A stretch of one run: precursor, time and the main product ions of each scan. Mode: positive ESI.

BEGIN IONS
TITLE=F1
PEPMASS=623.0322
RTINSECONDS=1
245.936 3
269.935 3
287.948 5
289.943 9
290.924 4
291.940 3
309.952 3
311.950 4
327.078 5
329.958 5
331.954 12
333.947 4
351.960 9
352.944 4
353.958 4
373.968 5
393.971 24
395.967 4
413.976 12
415.973 13
455.986 18
457.984 6
475.992 22
477.989 36
478.991 5
539.883 4
540.007 100
541.009 13
558.018 33
559.019 4
623.033 91
END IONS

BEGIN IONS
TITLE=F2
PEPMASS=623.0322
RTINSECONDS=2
245.934 3
269.937 4
274.930 4
287.944 5
289.942 5
290.929 5
291.934 4
292.922 4
309.953 4
311.949 4
327.077 5
329.959 5
331.953 13
333.950 4
351.957 10
352.946 4
353.951 5
354.939 4
371.967 3
373.961 4
391.971 4
393.970 26
395.965 4
413.977 16
415.972 15
416.962 4
455.989 21
457.984 9
475.992 24
477.988 45
478.985 6
540.006 100
541.009 13
558.017 38
559.025 4
623.032 93
END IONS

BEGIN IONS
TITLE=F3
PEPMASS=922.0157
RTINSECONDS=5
107.939 3
115.042 2
301.140 100
302.145 15
319.156 2
321.944 2
549.660 2
565.979 2
622.017 2
628.953 2
643.945 3
643.986 2
653.926 2
677.969 3
790.021 3
922.014 97
END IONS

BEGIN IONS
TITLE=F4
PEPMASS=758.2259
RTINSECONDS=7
149.046 20
167.055 48
168.060 8
223.060 9
225.042 26
226.046 11
227.031 7
239.093 56
240.090 6
281.051 17
283.046 5
285.007 9
299.059 100
300.060 25
301.064 16
305.005 5
313.103 6
340.994 5
341.022 7
344.979 12
345.978 8
355.072 27
356.075 22
357.071 5
359.026 50
360.033 32
361.026 21
415.038 25
416.037 10
417.028 7
429.087 23
430.081 9
431.085 7
503.118 10
504.132 8
505.110 9
END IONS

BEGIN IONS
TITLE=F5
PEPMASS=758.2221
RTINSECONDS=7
140.071 5
149.046 11
167.056 52
168.066 10
169.055 10
221.083 5
223.060 5
225.044 34
226.045 8
239.096 66
240.094 12
241.097 7
281.055 15
285.003 17
299.059 100
300.062 20
301.047 11
341.027 9
344.975 16
355.065 21
356.075 10
357.051 5
358.952 6
359.028 50
360.032 16
361.016 8
373.073 4
415.045 10
416.032 15
417.027 11
418.991 7
429.083 16
430.090 12
503.111 6
504.103 5
505.117 9
END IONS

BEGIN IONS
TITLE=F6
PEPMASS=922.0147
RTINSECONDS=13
301.139 100
302.145 23
303.143 3
304.160 3
337.005 2
342.159 2
643.926 3
644.005 10
922.009 88
END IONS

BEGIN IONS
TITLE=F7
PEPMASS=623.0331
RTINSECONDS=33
269.938 4
289.941 10
290.927 4
291.942 4
311.946 4
329.959 5
331.953 11
333.948 5
349.962 4
351.959 7
352.940 3
353.954 6
371.979 3
373.954 4
393.967 22
395.934 3
395.967 6
413.974 14
415.962 8
416.937 5
455.985 17
457.991 7
475.992 17
477.988 41
478.973 5
494.008 5
539.908 4
540.006 83
540.963 4
541.013 14
541.995 3
558.017 29
559.010 4
623.032 100
END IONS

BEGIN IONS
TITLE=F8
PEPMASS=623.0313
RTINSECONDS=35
245.937 4
247.937 4
269.936 7
287.948 8
289.938 6
291.926 5
309.948 5
329.951 5
331.951 13
349.968 4
351.954 13
353.951 8
371.977 5
393.970 28
395.965 5
411.982 4
413.972 8
415.973 16
416.974 4
455.981 18
457.983 7
475.994 25
477.987 44
478.980 4
540.005 100
541.010 16
558.017 40
623.030 88
END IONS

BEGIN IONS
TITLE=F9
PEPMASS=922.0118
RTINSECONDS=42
207.028 5
266.059 5
280.069 5
300.925 5
301.140 29
302.142 8
444.847 5
643.984 5
922.013 100
END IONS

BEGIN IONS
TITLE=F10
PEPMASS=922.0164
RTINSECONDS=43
177.013 8
280.102 5
301.140 38
302.142 13
922.010 100
END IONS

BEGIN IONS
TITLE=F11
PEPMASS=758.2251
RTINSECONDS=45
149.046 15
167.056 44
168.055 8
223.054 7
225.043 32
226.045 6
227.052 5
239.044 5
239.096 60
240.093 14
241.096 6
281.050 14
283.041 6
285.014 5
299.061 100
300.059 41
301.057 13
302.061 6
303.027 5
340.997 5
342.016 6
344.970 6
355.066 14
356.073 15
358.977 7
359.022 43
360.028 18
361.017 8
373.080 5
415.043 25
417.032 8
429.092 30
433.050 7
503.108 9
504.105 13
505.111 5
END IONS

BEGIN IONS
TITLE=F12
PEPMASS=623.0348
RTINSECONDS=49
125.992 5
204.978 4
267.942 5
269.935 5
274.933 3
287.949 6
289.942 6
290.927 6
291.933 4
309.953 3
311.945 4
329.959 6
331.955 11
333.941 4
349.969 3
351.956 10
352.946 5
353.954 5
373.967 5
391.970 3
393.971 28
395.967 6
413.977 17
415.971 15
455.986 22
457.983 7
475.995 22
477.991 37
478.984 5
540.005 100
541.016 12
558.014 34
559.020 5
602.027 3
623.034 93
END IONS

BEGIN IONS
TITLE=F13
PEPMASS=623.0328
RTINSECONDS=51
125.992 4
287.947 3
289.940 8
290.925 6
291.946 3
327.077 4
329.961 4
331.953 11
333.953 4
351.960 9
353.955 6
373.964 4
393.971 27
395.964 5
413.976 14
415.971 13
455.983 20
457.979 6
475.993 21
477.989 36
478.985 5
540.006 95
541.006 12
558.019 34
559.018 5
623.031 100
END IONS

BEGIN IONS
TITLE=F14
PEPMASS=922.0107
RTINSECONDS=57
154.057 3
189.808 2
225.037 3
276.076 2
301.076 3
301.137 33
302.140 9
565.996 2
576.438 3
602.062 2
789.997 4
922.014 100
END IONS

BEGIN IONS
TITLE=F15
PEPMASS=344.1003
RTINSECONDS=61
137.101 4
152.051 4
153.069 18
168.050 5
169.058 4
171.080 5
187.028 3
193.041 4
196.086 4
215.020 6
228.074 6
229.093 16
232.052 4
232.985 5
233.037 38
250.993 3
251.042 20
252.048 3
271.099 5
282.135 4
295.118 3
326.980 3
327.078 100
328.076 22
END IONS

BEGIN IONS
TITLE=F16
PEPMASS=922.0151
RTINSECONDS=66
193.048 3
301.145 25
302.146 9
303.146 2
466.899 2
597.622 2
636.890 2
677.970 2
789.919 2
790.000 5
922.014 100
END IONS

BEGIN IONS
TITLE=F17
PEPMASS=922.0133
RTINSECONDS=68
270.097 2
301.098 5
301.141 31
302.143 7
644.995 3
677.974 3
789.993 6
922.014 100
END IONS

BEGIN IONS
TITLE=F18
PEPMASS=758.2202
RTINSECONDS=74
149.053 12
167.015 7
167.054 62
168.056 5
221.087 7
223.063 5
225.044 41
226.038 6
239.094 47
240.094 10
242.092 7
281.052 12
285.003 10
295.100 8
299.061 100
300.059 24
301.057 15
341.023 6
344.977 11
355.071 22
356.067 11
357.064 5
359.023 52
360.019 17
361.026 7
414.983 7
415.034 20
416.027 7
417.037 11
429.087 14
430.048 5
430.077 6
503.084 8
503.113 6
504.086 6
622.022 5
END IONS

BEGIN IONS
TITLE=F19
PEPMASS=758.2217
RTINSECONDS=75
149.047 16
167.055 53
168.053 6
223.067 9
225.039 24
226.040 8
227.039 7
239.048 7
239.094 53
240.090 14
241.084 8
281.054 14
282.056 7
285.014 6
298.984 6
299.023 15
299.061 100
300.061 24
301.062 16
303.011 6
342.025 6
343.006 6
344.932 6
344.974 12
355.065 28
356.067 20
359.027 63
360.027 25
361.013 14
415.037 23
416.016 8
417.029 9
429.087 16
433.044 6
503.108 12
504.102 8
END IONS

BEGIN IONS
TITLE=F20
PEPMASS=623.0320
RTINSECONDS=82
269.939 5
289.943 7
290.924 4
291.938 4
327.075 4
329.957 4
331.953 15
351.960 8
353.954 6
373.964 6
393.968 22
395.971 5
413.976 17
415.975 15
455.990 23
457.983 7
475.991 23
476.993 4
477.989 42
478.991 5
540.008 100
541.014 16
558.017 32
559.021 4
623.031 99
END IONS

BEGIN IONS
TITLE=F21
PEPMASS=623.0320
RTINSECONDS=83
125.991 4
245.935 4
269.939 5
287.945 4
289.943 6
290.926 4
291.939 5
311.948 3
327.075 6
329.957 4
331.948 11
333.947 4
351.958 8
352.945 5
353.952 5
373.965 6
391.977 3
393.970 24
395.960 4
411.978 3
413.975 15
415.970 15
455.987 17
457.983 7
475.992 25
477.988 40
478.989 5
540.005 100
541.007 12
558.016 32
559.017 4
623.032 93
END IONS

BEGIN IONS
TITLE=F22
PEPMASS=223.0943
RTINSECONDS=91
107.054 4
119.043 5
134.091 5
148.090 5
149.024 100
149.923 5
150.026 8
151.034 5
161.108 11
164.107 5
166.988 5
167.030 5
180.039 5
185.051 8
190.963 6
203.017 5
212.964 5
END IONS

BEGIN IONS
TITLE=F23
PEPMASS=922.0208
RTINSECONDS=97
301.081 3
301.140 27
302.134 7
434.078 2
545.182 2
640.088 2
643.988 5
677.949 2
789.992 3
922.014 100
END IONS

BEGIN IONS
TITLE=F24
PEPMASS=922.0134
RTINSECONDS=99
132.990 2
199.051 2
202.084 2
301.140 33
302.139 4
593.034 2
644.018 2
789.976 3
790.968 2
922.017 100
END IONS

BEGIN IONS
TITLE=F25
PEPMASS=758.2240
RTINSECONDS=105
149.043 9
167.053 44
168.067 12
169.049 9
221.083 11
223.064 6
224.998 6
225.045 46
226.045 9
227.042 6
239.095 70
240.098 18
281.050 22
285.010 8
285.987 7
299.060 100
300.059 43
301.062 35
341.026 9
344.980 16
355.076 30
356.066 14
357.055 5
359.031 62
360.024 15
361.020 13
373.076 6
415.033 28
416.047 8
429.084 16
430.092 7
431.097 5
503.079 5
503.120 22
504.067 6
531.069 5
END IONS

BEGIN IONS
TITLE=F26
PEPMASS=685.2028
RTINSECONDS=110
114.073 6
167.053 13
223.065 5
225.014 7
225.041 15
228.027 5
239.055 5
239.095 9
240.104 5
281.037 5
284.997 9
286.016 5
299.067 22
300.030 7
341.001 8
355.071 25
356.068 11
357.067 7
358.970 9
359.033 46
360.019 8
360.966 6
361.027 7
400.998 5
415.030 7
418.995 8
429.082 18
430.071 6
431.095 6
477.227 7
478.000 12
540.005 11
621.933 11
622.030 100
623.030 21
670.356 5
END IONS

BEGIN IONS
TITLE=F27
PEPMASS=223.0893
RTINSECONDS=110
98.069 6
121.025 12
128.062 5
149.021 100
150.027 14
152.957 6
155.080 6
164.068 9
180.066 9
208.059 18
END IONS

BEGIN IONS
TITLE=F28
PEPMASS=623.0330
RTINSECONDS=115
125.992 4
269.939 4
287.947 5
289.944 8
290.927 5
291.938 4
309.951 4
311.946 3
329.957 5
331.952 13
333.950 5
351.958 10
353.955 4
373.968 4
391.971 3
393.970 25
395.969 4
413.979 12
415.972 17
455.987 20
457.981 6
475.994 25
477.989 39
478.978 5
540.006 100
541.007 12
558.017 34
559.021 4
623.033 89
END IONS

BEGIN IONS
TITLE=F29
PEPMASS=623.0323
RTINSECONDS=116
125.993 4
204.970 4
267.937 3
269.938 4
274.929 4
287.945 5
289.944 7
290.927 4
291.939 3
311.947 3
331.951 10
333.949 3
351.959 8
352.949 4
353.958 6
393.970 20
395.965 4
413.976 15
415.973 13
455.986 20
457.986 6
475.993 22
477.989 42
478.991 5
540.008 100
541.009 13
558.018 32
559.022 4
623.032 93
END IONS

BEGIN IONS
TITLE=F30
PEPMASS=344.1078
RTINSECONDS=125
105.074 5
116.071 5
152.063 14
152.939 5
153.072 32
163.083 4
166.031 5
215.021 12
229.100 12
230.087 5
233.037 46
234.040 5
235.052 5
251.051 26
253.054 5
309.026 5
326.983 11
327.074 100
328.078 26
END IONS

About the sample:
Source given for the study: animalia
Acquired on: maXis
Preparation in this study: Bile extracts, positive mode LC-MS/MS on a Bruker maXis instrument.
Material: bile
Method: positive mode LC-MS/MS, maXis
Title: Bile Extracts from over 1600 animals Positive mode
